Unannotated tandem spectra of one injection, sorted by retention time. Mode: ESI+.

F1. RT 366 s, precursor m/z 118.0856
mz:117.1070 int:214 | mz:118.0858 int:1000

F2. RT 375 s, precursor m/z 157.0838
mz:111.1187 int:76 | mz:132.9650 int:62 | mz:157.0823 int:1000

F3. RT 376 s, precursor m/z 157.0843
mz:121.1147 int:127 | mz:139.0848 int:180 | mz:157.0856 int:1000

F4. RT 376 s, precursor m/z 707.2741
mz:262.1206 int:36 | mz:304.1907 int:51 | mz:337.0976 int:157 | mz:365.0199 int:55 | mz:365.0671 int:137 | mz:365.1372 int:1000 | mz:366.1412 int:108 | mz:367.1271 int:36 | mz:396.2892 int:50 | mz:397.0638 int:30 | mz:538.9486 int:35 | mz:622.3896 int:44

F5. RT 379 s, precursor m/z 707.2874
mz:173.0799 int:87 | mz:243.0801 int:51 | mz:337.0638 int:37 | mz:337.1061 int:210 | mz:349.1139 int:73 | mz:365.0792 int:55 | mz:365.1340 int:1000 | mz:366.1281 int:342 | mz:366.1786 int:44 | mz:367.1510 int:52 | mz:395.0632 int:33 | mz:397.0701 int:54 | mz:412.2657 int:31 | mz:413.2443 int:42 | mz:437.1945 int:51 | mz:673.0656 int:40

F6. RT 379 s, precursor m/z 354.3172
mz:105.0343 int:183 | mz:129.0694 int:144 | mz:131.0865 int:129 | mz:147.0831 int:285 | mz:157.0924 int:111 | mz:175.1353 int:139 | mz:222.0689 int:131 | mz:230.1270 int:131 | mz:295.2776 int:106 | mz:313.2779 int:290 | mz:327.1416 int:97 | mz:331.1136 int:146 | mz:331.2981 int:1000 | mz:332.2796 int:210 | mz:332.3058 int:193 | mz:349.2902 int:104 | mz:350.3214 int:104 | mz:352.1034 int:109

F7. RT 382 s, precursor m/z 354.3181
mz:89.0402 int:90 | mz:97.0230 int:85 | mz:131.0903 int:74 | mz:222.0559 int:66 | mz:233.0854 int:105 | mz:255.2084 int:79 | mz:285.0697 int:61 | mz:313.2895 int:107 | mz:329.2907 int:92 | mz:330.2965 int:98 | mz:331.1956 int:72 | mz:331.3058 int:694 | mz:332.2987 int:135 | mz:333.2102 int:78 | mz:333.3057 int:61 | mz:349.3108 int:157 | mz:352.2010 int:76 | mz:354.3197 int:1000

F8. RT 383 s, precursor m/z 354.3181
mz:79.0238 int:113 | mz:113.0745 int:154 | mz:117.0664 int:120 | mz:119.0465 int:134 | mz:144.0929 int:149 | mz:149.0849 int:92 | mz:222.0580 int:181 | mz:230.1412 int:165 | mz:231.2184 int:134 | mz:233.0811 int:157 | mz:257.2281 int:123 | mz:295.1768 int:139 | mz:310.9137 int:110 | mz:313.2683 int:296 | mz:331.3062 int:1000 | mz:332.2991 int:416 | mz:332.3332 int:99 | mz:333.3102 int:110

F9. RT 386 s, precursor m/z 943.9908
mz:217.0902 int:168 | mz:288.1694 int:147 | mz:289.1163 int:115 | mz:312.9196 int:150 | mz:314.7653 int:129 | mz:320.9824 int:159 | mz:326.9661 int:115 | mz:328.1887 int:97 | mz:333.1352 int:156 | mz:337.1045 int:232 | mz:343.2116 int:121 | mz:547.0798 int:106 | mz:577.9961 int:103 | mz:631.0325 int:171 | mz:634.9957 int:138 | mz:659.0370 int:144 | mz:849.0942 int:118 | mz:943.9932 int:1000

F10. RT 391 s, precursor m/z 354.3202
mz:95.0211 int:126 | mz:99.0598 int:133 | mz:101.0288 int:146 | mz:107.0396 int:131 | mz:118.0642 int:141 | mz:130.9945 int:153 | mz:147.0725 int:126 | mz:209.1594 int:123 | mz:222.0645 int:163 | mz:230.1459 int:138 | mz:285.2639 int:136 | mz:293.2568 int:106 | mz:313.2897 int:133 | mz:331.2700 int:332 | mz:331.3044 int:1000 | mz:332.3044 int:241 | mz:350.3207 int:166 | mz:354.3186 int:502

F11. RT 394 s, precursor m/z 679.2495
mz:337.0437 int:33 | mz:337.1053 int:562 | mz:338.1071 int:158 | mz:365.0195 int:32 | mz:365.1371 int:1000 | mz:366.1395 int:195 | mz:367.1343 int:53

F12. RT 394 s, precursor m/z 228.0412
mz:97.0852 int:79 | mz:113.0252 int:73 | mz:133.1021 int:143 | mz:148.0733 int:96 | mz:149.0583 int:96 | mz:171.1313 int:102 | mz:209.1911 int:104 | mz:211.0896 int:64 | mz:226.0117 int:35 | mz:228.0408 int:1000

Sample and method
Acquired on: maXis
Study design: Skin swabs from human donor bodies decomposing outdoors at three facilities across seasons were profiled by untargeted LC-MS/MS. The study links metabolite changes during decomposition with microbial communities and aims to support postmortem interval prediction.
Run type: blank
Method: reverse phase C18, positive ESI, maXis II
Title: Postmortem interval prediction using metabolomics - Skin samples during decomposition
